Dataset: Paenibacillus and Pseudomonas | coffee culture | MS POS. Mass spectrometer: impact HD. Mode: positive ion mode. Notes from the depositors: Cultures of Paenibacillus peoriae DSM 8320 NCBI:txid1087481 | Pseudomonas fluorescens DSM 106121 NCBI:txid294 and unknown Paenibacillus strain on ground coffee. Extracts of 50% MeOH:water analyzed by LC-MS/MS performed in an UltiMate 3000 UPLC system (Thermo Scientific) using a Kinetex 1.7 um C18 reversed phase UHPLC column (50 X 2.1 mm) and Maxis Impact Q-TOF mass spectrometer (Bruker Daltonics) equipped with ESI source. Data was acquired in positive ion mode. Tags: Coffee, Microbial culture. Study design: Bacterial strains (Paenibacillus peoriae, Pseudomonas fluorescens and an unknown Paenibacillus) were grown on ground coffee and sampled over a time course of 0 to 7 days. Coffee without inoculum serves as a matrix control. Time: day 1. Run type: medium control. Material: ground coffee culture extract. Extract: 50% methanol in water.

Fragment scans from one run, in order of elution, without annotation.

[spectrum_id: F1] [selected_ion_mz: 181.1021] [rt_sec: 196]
ProductMz	Relative
181.1029	15.4
152.0592	49.6
151.0503	19.4
145.0395	6.3
139.0457	13.2
138.0400	21.9
137.0325	100.0
136.0752	6.7
133.0309	6.6
125.0312	44.1
123.0128	16.6
121.0348	10.7
111.0123	41.1
110.0047	25.1
98.9297	15.3
93.0245	6.7
91.0073	7.8
79.9989	7.8
$$$$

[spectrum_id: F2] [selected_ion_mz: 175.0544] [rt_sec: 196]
ProductMz	Relative
175.0542	100.0
160.0401	9.1
148.0396	13.7
147.0547	27.1
147.0335	11.6
146.0470	33.9
146.0222	8.0
145.0405	44.6
134.0201	19.9
133.0144	22.5
132.0293	48.0
131.0205	15.4
130.0259	9.8
118.0211	9.8
107.0158	9.6
105.0136	11.2
103.0084	10.0
80.9822	10.0
$$$$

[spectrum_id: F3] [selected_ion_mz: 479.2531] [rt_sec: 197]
ProductMz	Relative
477.1984	53.3
476.1761	42.3
240.0747	15.2
227.0885	17.5
225.1336	24.6
195.0580	44.1
192.0730	19.4
190.0550	20.9
177.0210	14.9
162.0584	17.8
157.0630	21.2
156.0412	24.7
137.0216	15.7
136.0366	18.3
120.0400	42.4
110.0278	100.0
98.0517	16.8
86.0487	26.9
$$$$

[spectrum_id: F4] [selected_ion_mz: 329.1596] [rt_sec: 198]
ProductMz	Relative
329.1608	100.0
327.1602	19.9
327.1228	25.6
293.1374	25.3
284.1098	16.5
270.0919	17.0
241.0751	12.8
225.1043	13.3
213.0635	17.1
190.0581	17.6
188.0411	13.0
162.0573	12.8
161.0261	26.5
160.0402	12.6
148.0419	14.0
147.0071	26.3
137.0210	39.1
123.0038	17.4
$$$$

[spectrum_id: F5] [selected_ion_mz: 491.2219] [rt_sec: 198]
ProductMz	Relative
489.1941	13.2
488.2075	7.3
331.1730	10.2
330.1624	23.5
329.1598	100.0
313.1597	7.5
312.1504	12.3
311.1467	42.5
294.1386	15.1
293.1353	66.2
251.1186	7.6
219.1237	7.3
213.0638	33.4
195.0575	12.2
163.0045	8.2
147.0076	77.6
145.0648	7.0
120.0399	7.0
$$$$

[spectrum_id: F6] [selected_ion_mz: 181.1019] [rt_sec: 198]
ProductMz	Relative
181.1005	23.6
152.0583	60.4
151.0491	20.0
139.0496	7.4
138.0404	19.6
137.0334	100.0
135.0536	10.4
133.0401	10.7
125.0304	32.4
123.0521	11.0
123.0141	25.6
121.0330	10.8
111.0119	78.4
109.0323	7.3
98.9308	18.7
96.9968	6.9
83.0120	15.4
72.0285	15.8
$$$$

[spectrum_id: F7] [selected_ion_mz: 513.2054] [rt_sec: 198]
ProductMz	Relative
513.2068	100.0
511.2146	17.3
510.2177	19.0
337.0976	5.5
294.1275	6.8
283.0857	6.5
219.1224	5.4
195.0600	24.1
177.0239	10.0
166.0895	5.2
163.0055	18.7
157.1010	5.5
156.0425	6.8
150.0560	5.5
136.0375	7.5
120.0407	12.4
86.0466	8.1
80.9831	6.4
$$$$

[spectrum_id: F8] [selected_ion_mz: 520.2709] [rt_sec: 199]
ProductMz	Relative
518.1887	42.9
517.2331	25.1
517.1935	19.8
408.2006	13.9
261.1003	16.0
243.1095	20.2
242.1271	15.2
214.0816	19.3
195.0568	26.7
177.0239	15.5
166.0888	43.1
165.0684	19.1
163.0040	19.0
137.0220	13.9
136.0364	17.2
121.0412	16.2
120.0394	100.0
80.9844	20.3
$$$$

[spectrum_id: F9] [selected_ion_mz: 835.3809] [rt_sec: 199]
ProductMz	Relative
835.3809	100.0
833.4543	30.4
833.4061	28.4
833.3193	29.4
832.4455	24.3
832.3531	31.4
790.3722	9.5
789.3636	15.6
642.2935	14.3
571.2869	10.9
541.2699	9.9
461.1922	9.4
460.1805	12.0
249.0756	39.9
184.0770	12.9
163.0046	33.4
110.0292	9.9
86.0469	17.4
$$$$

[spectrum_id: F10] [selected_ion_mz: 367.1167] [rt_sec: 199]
ProductMz	Relative
365.1771	2.1
365.1396	2.4
205.0703	1.6
191.0416	2.6
189.0443	2.1
188.0415	16.1
164.0090	9.9
163.0056	100.0
159.0567	2.0
146.0238	4.5
145.9948	1.5
144.9921	14.4
144.0448	1.8
137.0222	1.4
136.0087	2.0
135.0061	19.5
116.9918	6.0
107.0064	1.8
$$$$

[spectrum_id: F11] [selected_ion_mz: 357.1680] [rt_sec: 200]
ProductMz	Relative
357.1703	49.7
355.1908	27.1
355.1508	22.8
355.1081	14.7
227.0440	13.8
220.0713	19.6
216.0762	15.5
197.0984	17.3
166.0508	31.3
163.0049	17.9
161.0273	12.4
146.0232	100.0
137.0202	26.5
129.0268	13.1
121.0436	14.2
120.0396	84.6
95.9984	87.1
86.0465	16.4
$$$$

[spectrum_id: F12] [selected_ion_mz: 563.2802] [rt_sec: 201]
ProductMz	Relative
563.2832	28.4
561.2274	36.9
560.2287	41.3
452.2453	24.6
407.2179	22.5
233.1020	28.7
225.0986	43.4
211.0837	23.3
197.1001	100.0
195.0597	22.5
191.0415	36.7
183.0824	61.9
163.0043	24.3
147.0083	35.6
136.0366	24.4
110.0280	22.4
95.9967	27.2
86.0483	44.1
$$$$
